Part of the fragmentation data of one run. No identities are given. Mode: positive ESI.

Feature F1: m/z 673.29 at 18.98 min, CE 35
328.23=0.07;357.19=0.09;428.08=0.10;456.09=0.08;459.25=1.00;527.42=0.09;559.30=0.73;612.79=0.10;613.43=0.19;654.41=0.23;655.25=0.38;656.25=0.22;663.33=0.24;664.00=0.13

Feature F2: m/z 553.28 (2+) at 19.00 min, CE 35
397.33=0.05;422.23=0.23;425.38=0.04;438.24=0.10;453.82=0.04;493.29=1.00;511.40=0.04;518.40=0.13;523.33=0.05;534.45=0.07;535.38=0.18;536.29=0.26;544.00=0.08;544.97=0.06

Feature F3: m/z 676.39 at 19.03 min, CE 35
258.19=0.38;270.16=0.33;276.29=0.24;287.94=0.23;389.36=0.35;404.24=0.27;502.29=0.41;512.45=0.23;530.36=0.31;561.40=0.34;646.38=0.20;657.72=0.62;658.50=1.00;659.49=0.22

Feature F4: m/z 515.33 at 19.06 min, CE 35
175.05=0.46;225.00=0.15;242.11=0.45;257.05=0.64;271.20=0.11;274.22=0.17;341.27=0.17;367.31=0.10;368.28=0.10;385.28=0.09;480.42=0.42;481.33=0.58;497.34=0.23;498.33=1.00

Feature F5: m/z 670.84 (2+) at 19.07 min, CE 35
216.10=0.13;321.23=0.14;525.28=0.23;598.27=0.13;616.37=0.16;653.23=0.28;662.12=0.78;725.41=0.36;854.48=0.33;925.53=0.54;1054.50=0.44;1107.53=0.21;1125.59=1.00;1126.66=0.17

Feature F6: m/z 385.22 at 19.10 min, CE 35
158.11=0.24;175.06=0.48;272.14=0.08;292.04=0.10;297.24=0.22;324.46=0.15;325.28=0.41;348.20=0.13;349.22=0.11;357.21=0.08;366.37=0.17;367.21=0.90;368.16=1.00;375.53=0.07

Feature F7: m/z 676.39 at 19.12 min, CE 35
258.11=0.31;270.11=0.20;276.27=0.22;389.33=0.22;404.28=0.14;502.44=0.20;512.38=0.17;530.33=0.14;561.47=0.12;562.43=0.12;640.24=0.13;643.68=0.12;646.25=0.18;658.36=1.00

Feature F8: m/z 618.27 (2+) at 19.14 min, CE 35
483.43=0.25;492.32=0.30;520.30=0.45;554.33=0.59;581.40=0.24;599.58=0.75;600.44=1.00;601.35=0.21;608.48=0.25;609.49=0.40;683.36=0.17;740.45=0.46;827.42=0.27;1001.61=0.23

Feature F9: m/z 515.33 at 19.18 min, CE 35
175.06=0.51;225.13=0.12;242.07=0.49;257.14=0.73;271.17=0.10;274.17=0.20;341.16=0.21;367.24=0.12;368.21=0.13;385.24=0.12;480.32=0.55;481.36=0.64;497.53=0.37;498.37=1.00

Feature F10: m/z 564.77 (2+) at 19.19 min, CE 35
246.23=0.18;354.07=0.11;483.09=0.25;504.30=0.16;513.27=1.00;547.10=0.35;556.01=0.15;598.26=0.19;616.28=0.12;628.41=0.93;757.44=0.12;814.49=0.29;865.36=0.15;885.54=0.15

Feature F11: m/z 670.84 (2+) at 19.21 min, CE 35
525.40=0.21;616.45=0.15;652.33=0.23;653.20=0.35;661.73=0.75;662.61=0.22;725.43=0.35;816.41=0.14;854.40=0.25;925.48=0.44;1054.62=0.33;1107.56=0.17;1125.62=1.00;1126.73=0.16

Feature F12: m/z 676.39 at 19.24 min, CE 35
258.13=0.35;270.10=0.32;276.15=0.28;389.19=0.30;401.38=0.20;404.30=0.27;502.22=0.32;512.43=0.34;530.41=0.24;640.35=0.15;645.27=0.18;646.28=0.16;657.67=0.51;658.54=1.00

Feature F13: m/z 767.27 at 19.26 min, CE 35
539.42=0.10;638.40=0.08;653.29=1.00;702.48=0.08;707.39=0.11;713.73=0.08;723.37=0.08;730.80=0.10;748.52=0.35;749.47=0.65;750.37=0.08;757.24=0.13;758.00=0.12;759.02=0.08

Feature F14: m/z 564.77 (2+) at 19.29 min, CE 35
246.17=0.16;354.10=0.14;443.30=0.10;483.10=0.23;513.39=1.00;547.06=0.32;556.02=0.13;598.19=0.21;616.31=0.13;628.43=0.88;757.48=0.11;814.50=0.27;865.25=0.13;885.57=0.12

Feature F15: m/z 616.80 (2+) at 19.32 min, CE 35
489.38=0.18;553.32=0.63;576.33=0.22;580.43=0.16;582.35=0.46;598.63=0.50;599.50=0.19;600.37=0.18;607.79=0.79;633.42=1.00;746.46=0.19;803.49=0.23;860.76=0.17;917.59=0.16

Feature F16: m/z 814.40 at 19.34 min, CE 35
513.33=1.00;628.48=0.03;796.61=0.05;797.40=0.02

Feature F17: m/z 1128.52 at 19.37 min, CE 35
496.31=0.03;513.39=1.00;628.45=0.02;999.78=0.05;1078.78=0.03;1093.72=0.03;1097.81=0.02;1099.06=0.02;1101.95=0.03;1105.27=0.07;1106.41=0.07;1109.89=0.13;1110.64=0.86;1111.70=0.03

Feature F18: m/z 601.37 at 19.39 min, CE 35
353.37=0.15;370.32=0.27;398.17=0.16;427.27=0.14;431.26=0.55;437.22=0.13;541.40=0.21;566.48=0.24;581.35=0.12;582.44=0.18;583.52=1.00;586.60=0.13;591.72=0.15;592.59=0.19

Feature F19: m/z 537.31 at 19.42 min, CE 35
381.20=0.22;477.29=0.47;519.36=1.00;520.33=0.05

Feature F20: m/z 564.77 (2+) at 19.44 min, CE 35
246.12=0.19;297.15=0.11;354.12=0.12;443.28=0.12;483.13=0.23;513.34=1.00;547.05=0.27;598.15=0.21;616.24=0.12;628.36=0.94;757.49=0.13;814.43=0.29;865.29=0.13;885.59=0.13

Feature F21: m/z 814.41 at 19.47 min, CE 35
496.37=0.02;513.32=1.00;628.50=0.04;795.53=0.04;796.55=0.05;797.45=0.03

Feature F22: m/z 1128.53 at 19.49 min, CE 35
496.41=0.03;513.44=1.00;999.63=0.05;1083.57=0.02;1085.33=0.02;1092.87=0.03;1093.73=0.05;1098.08=0.03;1099.76=0.04;1105.19=0.09;1106.38=0.04;1110.02=0.25;1110.68=0.64;1111.68=0.04

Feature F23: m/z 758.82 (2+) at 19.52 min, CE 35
452.12=0.59;513.33=0.40;514.35=0.91;523.19=0.44;705.39=0.30;723.40=0.28;740.57=1.00;741.45=0.84;742.24=0.38;750.15=0.54;794.54=0.35;907.55=0.28;994.48=0.82;1065.56=0.56

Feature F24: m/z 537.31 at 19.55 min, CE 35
381.27=0.22;477.26=0.46;478.30=0.02;519.35=1.00;520.32=0.05

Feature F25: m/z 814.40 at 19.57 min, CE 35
496.51=0.02;513.37=1.00;628.37=0.04;795.38=0.03;796.32=0.06;797.20=0.04;798.97=0.04

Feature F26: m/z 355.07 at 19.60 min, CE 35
226.07=0.02;266.95=1.00;284.37=0.02;285.06=0.11;309.14=0.02;336.50=0.04;337.12=0.08;338.27=0.03;339.07=0.04

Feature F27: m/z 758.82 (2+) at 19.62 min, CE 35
424.22=0.15;452.19=0.36;513.30=0.35;514.35=1.00;523.24=0.32;705.26=0.22;723.36=0.18;740.60=0.82;741.53=0.91;742.54=0.19;749.81=0.44;794.40=0.22;994.45=0.54;1065.55=0.36

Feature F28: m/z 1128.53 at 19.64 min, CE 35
495.50=0.02;513.36=0.98;628.48=0.02;999.47=0.07;1089.62=0.04;1093.65=0.04;1099.40=0.02;1101.94=0.04;1102.99=0.02;1105.01=0.06;1106.31=0.05;1109.62=0.09;1110.58=1.00;1111.70=0.04

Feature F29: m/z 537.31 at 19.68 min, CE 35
381.24=0.21;477.31=0.46;478.38=0.02;519.29=1.00;520.29=0.05

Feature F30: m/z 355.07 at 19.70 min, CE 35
266.94=1.00;284.39=0.02;285.04=0.13;309.11=0.03;336.20=0.02;337.10=0.08;338.10=0.02;339.11=0.04

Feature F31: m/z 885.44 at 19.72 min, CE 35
460.35=0.02;496.26=0.03;513.40=1.00;821.54=0.02;825.21=0.02;847.54=0.02;848.59=0.02;850.61=0.02;858.85=0.03;861.65=0.06;865.81=0.03;866.81=0.14;867.76=0.11;868.62=0.06

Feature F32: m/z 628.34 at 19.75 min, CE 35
513.40=1.00;591.23=0.02;609.55=0.05;610.39=0.09;611.31=0.03;613.23=0.03;619.00=0.08

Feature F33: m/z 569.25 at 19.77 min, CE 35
328.13=0.02;358.15=0.03;441.22=0.03;454.78=0.04;507.57=0.02;509.18=1.00;525.45=0.03;539.07=0.03;550.53=0.12;551.38=0.24;552.35=0.02;559.12=0.05;560.08=0.08;561.04=0.02

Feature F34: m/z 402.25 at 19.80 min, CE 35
158.08=0.02;175.07=0.24;210.02=0.02;324.18=0.04;325.24=0.04;348.27=0.05;366.68=0.12;367.36=0.16;368.20=0.05;384.23=1.00;385.25=0.30;386.99=0.03

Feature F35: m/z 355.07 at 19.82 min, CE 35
266.95=1.00;285.05=0.13;308.93=0.03;336.29=0.02;337.10=0.09;339.16=0.04

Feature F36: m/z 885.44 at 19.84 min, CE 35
460.33=0.03;513.42=1.00;628.46=0.02;771.35=0.02;821.42=0.03;848.69=0.02;849.68=0.02;856.24=0.03;861.75=0.04;862.92=0.02;866.63=0.11;867.62=0.15;868.53=0.06;872.64=0.02

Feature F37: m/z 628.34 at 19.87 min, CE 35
513.33=1.00;591.30=0.03;604.34=0.02;609.21=0.03;609.82=0.04;610.43=0.07;611.40=0.03;612.80=0.03;618.85=0.04;619.55=0.03

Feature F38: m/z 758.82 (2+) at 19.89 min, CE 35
452.29=0.32;513.46=0.36;514.38=0.81;523.20=0.17;728.24=0.22;735.95=0.15;739.71=0.17;740.56=0.58;741.43=1.00;742.49=0.18;750.09=0.36;794.54=0.17;994.53=0.37;1065.57=0.21

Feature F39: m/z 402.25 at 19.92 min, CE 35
158.09=0.03;175.09=0.23;210.04=0.02;324.28=0.05;325.21=0.03;348.27=0.04;366.25=0.07;367.24=0.20;368.27=0.06;384.28=1.00;385.32=0.30;386.08=0.02;387.06=0.03

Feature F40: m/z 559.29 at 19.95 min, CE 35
219.08=0.02;428.35=0.03;440.30=0.10;479.44=0.07;499.27=1.00;517.36=0.06;521.31=0.03;524.27=0.03;539.48=0.04;540.71=0.10;541.48=0.15;542.39=0.05;549.60=0.05;550.26=0.03

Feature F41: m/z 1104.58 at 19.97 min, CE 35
958.54=0.14;984.71=0.33;1059.43=0.25;1060.57=0.15;1068.65=0.23;1069.64=0.16;1073.81=0.22;1074.55=0.15;1075.43=0.28;1078.51=0.21;1081.46=0.16;1085.62=0.52;1086.48=1.00;1087.26=0.49

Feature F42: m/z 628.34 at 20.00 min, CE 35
513.36=1.00;583.42=0.02;591.26=0.03;592.30=0.03;609.37=0.06;610.38=0.11;611.45=0.03;612.58=0.02;613.42=0.02;616.28=0.02;618.69=0.05;619.35=0.03

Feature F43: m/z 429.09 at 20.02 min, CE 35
246.09=0.02;314.87=0.02;318.91=0.05;334.79=0.02;341.02=1.00;357.27=0.02;358.49=0.10;383.03=0.03;384.49=0.03;400.11=0.04;410.24=0.07;411.12=0.11;419.62=0.09;420.50=0.06

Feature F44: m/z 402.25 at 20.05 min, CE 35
158.14=0.04;175.09=0.24;210.04=0.03;324.26=0.05;325.19=0.04;348.32=0.05;366.31=0.09;367.24=0.24;368.28=0.07;383.67=0.11;384.30=1.00;385.25=0.33;386.18=0.04;387.00=0.04

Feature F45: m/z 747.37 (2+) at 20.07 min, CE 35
417.25=0.32;545.30=0.62;617.47=0.81;618.47=0.77;639.88=0.77;674.47=0.65;721.28=0.37;728.57=0.79;729.58=1.00;730.53=0.32;738.91=0.42;858.58=0.60;986.63=0.56;1115.66=0.34

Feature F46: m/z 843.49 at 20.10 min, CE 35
371.32=0.11;388.27=0.11;503.34=0.17;614.46=0.14;631.50=0.14;679.41=0.12;697.45=0.20;744.56=0.11;808.52=0.18;816.73=0.13;819.84=0.19;824.37=0.20;825.36=1.00;826.30=0.71

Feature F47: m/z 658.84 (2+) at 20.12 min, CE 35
366.10=0.14;367.14=0.18;514.30=0.15;531.35=0.37;543.93=0.14;544.67=0.24;598.51=0.13;639.86=0.18;640.66=1.00;641.56=0.49;642.62=0.16;646.66=0.32;647.74=0.19;649.69=0.55

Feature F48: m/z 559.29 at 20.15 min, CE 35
428.29=0.04;440.19=0.09;479.24=0.10;499.25=1.00;517.29=0.06;521.27=0.05;522.00=0.03;539.37=0.04;540.61=0.11;541.41=0.18;542.49=0.06;548.77=0.05;549.38=0.19;550.07=0.19

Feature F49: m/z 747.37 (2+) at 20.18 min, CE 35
417.26=0.21;545.39=0.44;617.27=0.54;618.32=0.63;640.08=0.76;674.32=0.49;721.15=0.26;728.49=0.74;729.55=1.00;730.51=0.30;858.57=0.43;986.61=0.38;1115.66=0.27;1278.73=0.24

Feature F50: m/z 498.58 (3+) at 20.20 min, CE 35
216.17=0.07;463.78=0.04;477.42=0.09;480.21=0.10;481.31=0.20;482.44=0.04;487.19=0.38;489.60=0.05;558.29=0.10;559.14=0.05;639.92=1.00;640.57=0.52;695.43=0.03;696.06=0.05

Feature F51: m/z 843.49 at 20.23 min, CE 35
371.28=0.13;503.40=0.15;567.03=0.19;613.55=0.12;631.38=0.13;697.40=0.16;802.19=0.14;807.29=0.16;808.50=0.21;813.90=0.13;823.23=0.13;824.69=0.30;825.49=1.00;826.35=0.62

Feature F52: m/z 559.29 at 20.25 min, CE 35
440.32=0.08;479.27=0.10;494.28=0.06;499.35=1.00;515.60=0.04;517.34=0.06;521.30=0.05;539.34=0.05;540.43=0.09;541.26=0.21;542.17=0.08;548.72=0.05;549.59=0.30;550.48=0.16

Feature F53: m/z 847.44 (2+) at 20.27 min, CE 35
682.41=0.15;700.39=0.22;733.11=0.12;783.57=0.55;804.63=0.12;812.43=0.34;813.39=0.20;820.76=0.18;823.80=0.27;824.58=0.13;828.56=0.34;829.51=1.00;830.47=0.61;832.36=0.15

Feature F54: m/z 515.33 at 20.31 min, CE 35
175.09=0.51;225.19=0.12;242.05=0.47;257.06=0.70;271.25=0.10;274.17=0.19;341.09=0.23;367.19=0.12;368.24=0.11;480.46=0.45;481.40=0.64;496.83=0.12;497.56=0.33;498.39=1.00

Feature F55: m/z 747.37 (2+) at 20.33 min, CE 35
545.42=0.31;617.38=0.39;618.41=0.42;640.12=0.44;674.36=0.36;712.47=0.14;721.03=0.24;728.44=0.65;729.49=1.00;730.46=0.33;738.62=0.24;858.53=0.22;986.61=0.25;1278.64=0.17

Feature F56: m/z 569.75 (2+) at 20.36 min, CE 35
388.29=0.17;400.99=0.15;509.30=0.79;510.28=0.13;515.28=0.14;516.07=0.16;551.21=0.30;552.22=0.43;560.00=0.13;561.01=1.00;588.49=0.32;717.45=0.17;818.50=0.47;819.53=0.13

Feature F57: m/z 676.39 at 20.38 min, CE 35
258.08=0.58;270.06=0.24;276.14=0.30;389.30=0.31;404.25=0.55;405.25=0.25;502.40=0.29;530.35=0.26;657.76=0.32;658.50=1.00;659.43=0.23;664.59=0.31;666.76=0.33;667.57=0.31

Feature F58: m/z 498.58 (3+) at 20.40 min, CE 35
216.14=0.04;468.44=0.03;470.11=0.03;477.40=0.06;480.20=0.17;481.25=0.19;482.29=0.06;485.39=0.03;487.19=0.16;488.78=0.12;489.39=0.09;490.36=0.02;558.55=0.07;640.08=1.00

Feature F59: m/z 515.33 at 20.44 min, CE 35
175.08=0.52;225.09=0.14;242.07=0.48;257.14=0.75;271.11=0.11;274.16=0.18;341.11=0.27;367.22=0.12;368.21=0.13;385.11=0.16;480.38=0.52;481.40=0.66;497.51=0.43;498.38=1.00

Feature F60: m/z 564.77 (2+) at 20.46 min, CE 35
246.19=0.18;354.10=0.13;483.13=0.25;513.41=1.00;546.65=0.36;547.41=0.27;555.02=0.31;556.01=0.20;598.21=0.24;616.26=0.12;628.43=0.91;757.45=0.14;814.49=0.22;885.53=0.17

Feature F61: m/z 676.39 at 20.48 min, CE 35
258.07=0.45;270.11=0.26;276.24=0.27;288.11=0.20;401.23=0.21;404.21=0.54;405.30=0.23;502.34=0.35;512.44=0.26;657.54=0.38;658.43=1.00;659.43=0.23;664.48=0.23;667.32=0.29

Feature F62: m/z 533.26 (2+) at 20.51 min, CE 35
183.05=0.06;200.05=0.13;288.17=0.08;363.19=0.07;514.54=0.09;515.78=0.46;523.43=0.05;524.28=0.05;524.93=0.05;574.37=0.08;703.41=0.19;866.51=1.00;867.60=0.05;919.47=0.06

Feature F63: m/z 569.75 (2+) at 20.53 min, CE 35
321.04=0.15;388.29=0.15;509.30=1.00;510.31=0.21;515.37=0.16;551.14=0.49;552.22=0.55;557.46=0.12;559.76=0.15;560.78=0.90;561.45=0.26;588.45=0.22;717.45=0.18;818.52=0.38

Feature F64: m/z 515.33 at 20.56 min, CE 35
175.07=0.47;225.07=0.17;242.05=0.41;257.15=0.65;271.20=0.11;274.21=0.18;341.21=0.20;367.33=0.12;368.33=0.10;385.28=0.10;480.53=0.46;481.41=0.53;497.46=0.33;498.43=1.00

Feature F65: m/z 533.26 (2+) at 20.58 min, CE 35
183.07=0.07;200.10=0.13;288.21=0.11;439.11=0.06;489.13=0.06;514.53=0.10;515.32=0.15;516.02=0.38;523.69=0.10;524.66=0.13;574.47=0.07;703.46=0.18;866.50=1.00;919.48=0.06

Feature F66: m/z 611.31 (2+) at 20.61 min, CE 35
389.25=0.09;496.32=0.26;575.34=0.20;591.96=0.10;593.32=0.43;594.40=0.20;601.64=0.25;602.83=1.00;833.44=0.11;850.49=0.19;979.53=0.19;1075.64=0.17;1093.57=0.71;1094.62=0.12

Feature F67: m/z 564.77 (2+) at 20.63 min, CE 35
246.12=0.16;443.33=0.12;483.07=0.27;513.36=0.98;546.16=0.26;547.08=0.53;554.67=0.23;555.58=0.32;598.19=0.20;628.35=1.00;757.41=0.14;814.38=0.28;885.63=0.14;926.53=0.22

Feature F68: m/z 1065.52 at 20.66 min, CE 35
408.26=0.13;459.25=0.16;703.30=0.23;720.39=0.16;791.53=0.18;866.50=0.19;1030.50=0.36;1038.31=0.22;1039.34=0.18;1041.65=0.17;1046.58=0.34;1047.46=1.00;1048.39=0.56;1057.72=0.12

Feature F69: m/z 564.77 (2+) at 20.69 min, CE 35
246.13=0.15;483.12=0.23;513.36=1.00;546.11=0.20;546.76=0.24;547.43=0.34;555.11=0.33;556.03=0.21;598.18=0.21;616.24=0.13;628.43=0.87;814.39=0.29;885.44=0.16;926.46=0.16

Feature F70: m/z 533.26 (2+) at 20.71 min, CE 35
183.09=0.08;200.00=0.16;288.16=0.11;346.15=0.09;439.23=0.07;514.58=0.20;515.66=0.57;516.47=0.10;523.51=0.14;524.39=0.14;574.48=0.07;703.42=0.22;866.51=1.00;919.47=0.06

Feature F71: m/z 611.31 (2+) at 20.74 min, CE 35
496.22=0.43;497.01=0.26;575.41=0.28;592.45=0.40;593.44=0.97;594.38=0.27;599.09=0.27;601.68=0.78;602.99=1.00;850.50=0.20;979.61=0.20;1075.61=0.20;1093.64=0.83;1094.58=0.20

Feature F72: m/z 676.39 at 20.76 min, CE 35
258.06=0.44;270.02=0.21;276.12=0.24;389.35=0.29;401.16=0.15;404.25=0.56;405.29=0.27;502.26=0.32;512.22=0.20;530.34=0.19;657.59=0.51;658.53=1.00;664.76=0.18;667.10=0.40

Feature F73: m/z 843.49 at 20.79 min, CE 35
469.21=0.12;505.16=0.12;571.31=0.11;586.22=0.16;604.32=0.19;681.48=0.35;682.50=0.13;699.49=0.49;810.68=0.18;816.63=0.14;821.89=0.14;826.73=0.48;827.61=1.00;828.69=0.48

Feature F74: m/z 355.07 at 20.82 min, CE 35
267.03=1.00;284.90=0.15;336.25=0.02;337.09=0.07;339.11=0.04

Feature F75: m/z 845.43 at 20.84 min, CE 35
505.32=0.11;553.23=0.12;604.35=0.27;681.45=0.46;682.41=0.17;699.28=0.72;809.35=0.13;810.41=0.21;821.74=0.19;822.59=0.12;825.92=0.20;826.89=0.65;827.61=1.00;828.46=0.32

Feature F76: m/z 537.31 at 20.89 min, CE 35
282.28=0.02;381.18=0.22;406.38=0.02;418.25=0.02;477.27=0.53;478.31=0.02;507.91=0.02;516.52=0.04;518.78=0.24;519.43=1.00;520.41=0.10;527.58=0.07;528.48=0.07

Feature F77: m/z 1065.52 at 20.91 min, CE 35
574.31=0.20;720.32=0.13;791.50=0.14;866.46=0.19;1029.92=0.15;1030.86=0.25;1033.94=0.35;1035.70=0.14;1038.39=0.21;1039.31=0.25;1041.82=0.32;1046.45=0.36;1047.44=1.00;1048.40=0.57

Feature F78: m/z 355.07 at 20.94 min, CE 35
267.03=1.00;284.47=0.03;285.08=0.12;337.09=0.07;339.10=0.04

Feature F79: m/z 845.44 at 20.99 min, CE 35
469.31=0.17;570.33=0.18;604.26=0.30;681.47=0.52;682.40=0.25;698.85=0.19;699.58=0.64;809.51=0.24;810.31=0.20;816.64=0.16;821.95=0.27;826.77=0.65;827.51=1.00;828.32=0.44

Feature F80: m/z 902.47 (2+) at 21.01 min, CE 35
850.87=0.20;857.73=0.07;859.36=0.24;867.70=0.48;868.63=0.10;875.90=0.41;876.52=0.37;877.21=0.30;878.25=0.08;879.42=0.17;882.08=0.13;883.48=0.17;884.52=1.00;885.28=0.72

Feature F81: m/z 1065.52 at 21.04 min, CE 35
574.31=0.17;703.51=0.17;720.25=0.26;791.36=0.20;866.52=0.23;1021.08=0.15;1030.64=0.44;1036.69=0.19;1037.81=0.27;1038.90=0.50;1039.92=0.37;1046.77=0.59;1047.50=1.00;1048.49=0.68

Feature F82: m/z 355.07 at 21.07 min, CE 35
266.96=1.00;284.97=0.15;336.46=0.04;337.21=0.05;339.11=0.04

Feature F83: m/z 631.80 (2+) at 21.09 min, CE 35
403.35=0.31;490.29=0.32;531.82=0.84;577.49=0.25;611.41=0.18;613.43=1.00;614.38=0.91;615.71=0.18;619.61=0.14;622.09=0.33;622.82=0.28;763.36=0.23;820.40=0.96;949.48=0.63

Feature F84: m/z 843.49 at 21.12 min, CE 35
586.32=0.07;604.33=0.12;681.46=0.19;682.49=0.08;699.25=0.30;801.60=0.08;809.52=0.13;810.46=0.16;815.46=0.37;816.37=0.08;822.05=0.07;826.77=0.32;827.63=1.00;828.57=0.30

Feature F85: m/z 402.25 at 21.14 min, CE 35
158.12=0.05;175.08=0.29;324.26=0.06;366.26=0.08;367.20=0.21;368.21=0.07;371.11=0.05;383.58=0.35;384.28=1.00;385.38=0.39;386.24=0.09;387.10=0.14;392.51=0.07;393.50=0.09

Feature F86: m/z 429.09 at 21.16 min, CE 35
318.95=0.04;340.98=1.00;357.98=0.05;358.82=0.09;399.65=0.02;400.31=0.02;410.22=0.08;411.06=0.10;412.14=0.02;413.54=0.02;419.56=0.07;420.55=0.04

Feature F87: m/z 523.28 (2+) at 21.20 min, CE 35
238.14=0.06;270.09=0.05;370.86=0.02;376.44=0.03;379.79=0.15;405.59=0.09;414.35=1.00;423.22=0.31;489.31=0.04;505.37=0.31;514.33=0.11;590.45=0.12;758.45=0.24;845.51=0.12

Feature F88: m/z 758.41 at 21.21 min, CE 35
359.16=0.08;480.28=0.14;497.20=0.09;513.42=0.09;566.34=0.12;567.42=0.09;696.52=0.09;698.53=0.20;714.44=0.38;722.53=0.12;723.52=0.16;724.48=0.08;740.49=1.00;741.49=0.96

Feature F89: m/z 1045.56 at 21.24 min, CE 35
521.32=0.06;741.58=0.08;758.51=0.19;827.58=0.05;845.48=0.08;983.59=0.06;997.63=0.08;1001.65=0.31;1009.67=0.12;1010.62=0.09;1015.59=0.34;1027.00=0.07;1027.68=1.00;1028.66=0.36

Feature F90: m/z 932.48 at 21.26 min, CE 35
521.25=0.11;698.42=0.08;741.54=0.18;758.46=0.17;827.53=0.07;870.53=0.08;884.52=0.18;888.53=0.35;896.63=0.11;897.60=0.12;902.51=0.50;913.95=0.16;914.60=1.00;915.55=0.49

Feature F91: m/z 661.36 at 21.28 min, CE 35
341.10=0.05;359.21=0.14;472.29=0.10;489.27=0.05;582.41=0.10;599.47=0.05;609.36=0.05;617.42=0.34;625.62=0.09;626.53=0.13;627.46=0.09;642.32=0.05;643.39=1.00;644.41=0.56

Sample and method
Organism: Homo sapiens
Mass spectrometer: Thermo LTQ XL
Study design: In-gel proteomic characterization of pooled exercise-induced sweat to deepen coverage of the sweat protein content. Pooled sweat was separated on two SDS-PAGE gels with different loading (peptide-based vs protein-based), and gel slices were analysed.
This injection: treatment: exercise on treadmill; fraction: gel slice A; method: gel loaded with 2ug_Protein; material: sweat; chromatography: Reversed phase; Easy-Spray PepMap 50µm x 150µm, 100Å, 2µm
Study: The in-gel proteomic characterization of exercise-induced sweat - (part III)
